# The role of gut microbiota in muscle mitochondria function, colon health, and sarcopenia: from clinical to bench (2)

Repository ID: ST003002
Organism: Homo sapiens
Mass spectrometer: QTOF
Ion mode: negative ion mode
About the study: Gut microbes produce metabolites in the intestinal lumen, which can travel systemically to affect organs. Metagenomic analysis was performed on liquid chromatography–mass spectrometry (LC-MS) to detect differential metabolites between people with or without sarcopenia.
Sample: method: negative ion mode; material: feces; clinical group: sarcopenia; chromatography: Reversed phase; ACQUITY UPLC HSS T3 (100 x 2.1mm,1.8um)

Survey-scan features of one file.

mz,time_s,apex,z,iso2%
61.989,41,2.5e3,-,-
145.098,41,5.1e3,1,-
143.991,41,2.3e3,-,-
980.014,41,2.0e3,1,-
243.075,42,2.0e3,-,-
141.017,42,3.6e4,1,-
352.944,42,7.3e3,1,20
336.970,42,4.4e3,1,16
532.924,42,2.8e3,-,-
159.966,42,2.7e3,-,-
238.994,42,2.3e3,-,-
630.900,42,1.6e3,-,-
418.973,42,1.5e3,-,-
156.991,43,5.8e4,1,4
59.015,43,2.1e4,1,-
450.921,43,6.1e3,1,28
434.947,43,4.9e3,-,-
548.897,43,2.8e3,-,-
254.968,43,2.3e3,-,-
646.873,43,1.8e3,-,-
494.956,43,2.4e3,1,38
330.869,43,1.5e3,-,-
201.025,44,2.2e4,1,10
299.003,44,3.5e3,-,-
217.003,44,3.1e3,-,-
396.979,44,2.7e3,1,28
283.028,44,1.5e3,-,-
116.973,44,1.5e3,-,-
230.051,44,1.4e3,-,-
193.035,45,1.3e4,1,-
88.041,45,6.7e3,-,-
132.031,45,6.3e3,-,-
108.903,45,3.6e3,-,-
104.036,45,3.1e3,-,-
275.053,45,2.3e3,-,-
243.018,45,1.9e3,-,-
359.119,45,1.6e3,-,-
176.981,45,1.5e3,-,-
124.008,45,2.1e4,1,5
146.046,45,1.7e4,1,-
